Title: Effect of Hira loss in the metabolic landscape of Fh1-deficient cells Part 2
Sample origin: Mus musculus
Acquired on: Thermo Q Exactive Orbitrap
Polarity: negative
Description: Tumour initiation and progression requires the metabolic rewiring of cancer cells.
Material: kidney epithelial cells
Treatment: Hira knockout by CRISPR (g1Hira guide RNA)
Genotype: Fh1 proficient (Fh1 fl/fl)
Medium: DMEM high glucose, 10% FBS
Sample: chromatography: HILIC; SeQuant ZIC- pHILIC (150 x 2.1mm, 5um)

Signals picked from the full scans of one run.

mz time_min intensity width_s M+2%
115.040 4.80 5.0e5 6 -
320.011 4.80 1.3e5 17 -
267.074 4.82 1.6e5 16 -
219.187 4.82 1.3e5 279 -
283.069 4.82 8.5e4 14 -
338.134 4.82 7.0e4 18 -
231.024 4.84 2.2e5 23 -
384.178 4.84 1.5e5 25 -
350.121 4.84 1.5e5 12 -
173.082 4.84 1.1e5 53 -
83.025 4.84 9.6e4 5 -
189.040 4.86 9.1e5 19 -
317.079 4.86 2.9e5 12 -
124.991 4.88 6.0e5 16 -
95.025 4.88 8.1e4 76 -
127.051 4.88 7.5e4 57 -
101.064 4.88 7.2e4 16 -
359.070 4.90 1.3e5 14 -
178.815 4.90 6.9e4 16 -
261.055 4.90 6.7e4 40 -
219.098 4.92 1.9e5 19 -
386.183 4.92 1.5e5 54 -
139.007 4.92 1.3e5 45 -
307.167 4.92 1.2e5 55 -
530.164 4.92 1.1e5 13 -
260.129 4.92 9.8e4 54 -
117.046 4.92 7.7e4 8 -
380.186 4.92 7.2e4 28 -
192.034 4.92 6.9e4 18 -
73.030 4.94 8.7e5 24 -
359.132 4.94 5.4e5 15 -
173.057 4.94 4.4e5 15 -
100.041 4.94 3.2e5 18 -
188.036 4.94 3.1e5 20 -
297.095 4.94 3.0e5 11 -
233.021 4.94 2.0e5 16 -
135.971 4.94 1.2e5 187 -
318.149 4.94 9.5e4 11 -
553.240 4.94 8.2e4 13 -
167.035 4.94 8.0e4 38 -
146.966 4.94 7.7e4 19 -
570.220 4.94 7.5e4 9 -
266.063 4.94 7.5e4 19 -
322.009 4.96 7.7e5 15 10
337.088 4.96 3.7e5 18 -
149.043 4.96 2.6e5 15 -
244.094 4.96 2.4e5 15 -
115.921 4.96 2.1e5 28 -
340.132 4.96 1.5e5 18 -
164.039 4.96 1.3e5 14 -
490.110 4.96 1.2e5 13 -
530.255 4.96 9.1e4 16 -
224.093 4.96 8.4e4 145 -
232.026 4.98 1.2e5 19 -
244.119 4.98 1.1e5 48 -
303.145 4.98 1.1e5 31 -
268.003 4.98 9.6e4 19 -
300.120 4.98 8.5e4 23 -
293.176 5.00 5.5e5 224 -
204.071 5.00 1.6e5 14 -
467.184 5.00 1.4e5 21 -
244.032 5.00 9.1e4 16 -
272.019 5.00 9.0e4 31 -
330.123 5.00 7.5e4 18 -
377.080 5.00 7.3e4 14 -
121.051 5.03 4.1e5 16 -
343.064 5.03 1.0e5 18 -
148.063 5.03 8.5e4 10 -
316.140 5.03 7.7e4 18 -
129.056 5.05 3.3e5 8 -
367.118 5.05 2.0e5 39 -
369.134 5.05 1.2e5 15 -
421.169 5.05 7.6e4 23 -
374.116 5.11 1.1e5 11 -
252.135 5.11 7.1e4 24 -
444.199 5.13 1.2e5 30 -
128.072 5.13 1.1e5 57 -
264.161 5.13 8.7e4 180 -
414.109 5.17 8.1e4 33 -
392.127 5.19 1.9e5 27 -
87.009 5.22 4.3e5 93 -
155.046 5.24 1.6e5 30 -
256.094 5.24 1.3e5 16 -
534.130 5.24 7.0e4 23 -
73.030 5.26 9.1e5 8 -
225.065 5.26 6.1e5 23 -
129.056 5.26 3.7e5 102 -
225.056 5.26 1.4e5 33 -
265.057 5.26 1.3e5 27 -
436.153 5.26 1.2e5 29 -
222.098 5.26 1.0e5 20 -
411.090 5.26 8.5e4 29 -
407.173 5.28 4.4e5 13 -
640.243 5.28 3.6e5 18 -
625.259 5.28 2.5e5 22 -
377.048 5.28 1.9e5 16 -
116.051 5.28 1.6e5 16 -
219.164 5.28 1.2e5 91 -
655.228 5.28 1.1e5 11 -
451.137 5.28 1.1e5 18 -
288.061 5.28 1.0e5 14 -
851.332 5.28 9.7e4 16 -
285.094 5.28 8.5e4 16 -
273.077 5.28 7.9e4 42 -
429.155 5.30 6.9e5 15 -
323.042 5.30 1.1e5 19 -
424.174 5.30 1.1e5 15 -
226.084 5.30 9.3e4 20 -
204.080 5.30 7.7e4 18 -
866.316 5.30 7.5e4 14 -
101.057 5.30 7.4e4 38 -
255.110 5.30 7.3e4 19 -
308.058 5.32 1.5e5 210 -
73.030 5.38 7.9e5 11 -
106.041 5.38 7.5e4 21 -
101.064 5.38 7.3e4 25 -
274.105 5.41 1.8e5 30 -
194.906 5.41 1.4e5 44 -
137.036 5.41 1.3e5 52 -
157.025 5.45 6.9e5 23 -
113.036 5.45 3.6e5 24 -
170.028 5.47 6.7e4 72 -
73.030 5.49 7.7e5 8 -
96.970 5.49 5.0e5 112 -
85.030 5.51 5.8e5 9 -
180.034 5.59 5.5e5 22 -
242.078 5.59 1.3e5 16 -
401.124 5.62 7.2e4 18 -
132.924 5.64 7.0e4 66 -
389.158 5.66 9.6e4 19 -
281.112 5.66 6.9e4 38 -
73.030 5.68 7.3e5 5 -
130.087 5.70 9.0e5 52 -
259.130 5.72 8.3e5 38 -
146.082 5.74 3.5e5 20 -
290.030 5.79 9.1e4 53 -
458.215 5.81 8.0e4 22 -
124.040 5.81 6.7e4 29 -
85.030 5.83 5.6e5 33 -
312.012 5.83 9.7e4 53 -
73.030 5.85 8.2e5 18 -
173.057 5.85 1.7e5 29 -
390.189 5.85 1.6e5 37 -
97.041 5.85 6.7e4 47 -
243.062 5.87 9.0e5 19 -
262.145 5.87 9.0e4 142 -
283.078 5.89 2.5e5 43 -
152.996 5.89 1.6e5 28 -
300.009 5.89 8.8e4 28 -
117.019 5.91 4.7e5 29 -
116.067 5.91 8.9e4 20 -
116.067 5.91 8.4e4 10 -
175.072 5.98 2.7e5 40 -
381.204 5.98 2.5e5 42 -
222.098 5.98 9.0e4 18 -
328.156 5.98 8.4e4 35 -
105.019 6.00 6.1e5 8 -
115.921 6.00 1.5e5 37 -
116.929 6.02 3.5e5 103 -
265.148 6.02 9.8e4 30 -
126.020 6.02 8.4e4 23 -
115.051 6.02 6.7e4 11 -
355.098 6.04 2.2e5 88 -
256.060 6.04 1.0e5 25 -
76.970 6.04 8.6e4 142 -
342.135 6.04 7.8e4 33 -
530.180 6.04 7.2e4 28 -
125.036 6.04 7.0e4 37 -
377.143 6.06 3.2e5 95 -
260.129 6.06 1.3e5 18 -
403.184 6.06 1.1e5 16 -
95.980 6.06 8.5e4 154 -
325.156 6.06 7.8e4 31 -
239.112 6.06 6.7e4 44 -
206.047 6.08 4.1e5 92 -
233.078 6.08 3.7e5 16 -
143.046 6.08 2.4e5 18 -
269.055 6.08 1.2e5 13 -
467.184 6.08 1.2e5 24 -
117.069 6.08 1.0e5 20 -
235.121 6.08 1.0e5 33 -
315.002 6.08 7.3e4 18 -
126.126 6.08 7.3e4 20 -
172.958 6.10 2.3e5 39 -
116.067 6.10 1.4e5 20 -
219.166 6.10 1.2e5 100 -
294.180 6.10 1.0e5 192 -
144.030 6.10 8.4e4 44 -
269.103 6.10 7.3e4 35 -
250.037 6.12 2.2e5 93 -
272.019 6.12 1.4e5 54 -
421.169 6.12 9.3e4 92 -
313.005 6.12 7.6e4 18 -
296.074 6.14 3.2e5 18 -
123.116 6.14 2.4e5 21 -
343.064 6.14 1.2e5 39 -
286.138 6.14 8.0e4 62 -
209.091 6.14 6.9e4 26 -
238.109 6.16 4.2e5 174 -
227.093 6.16 1.1e5 182 -
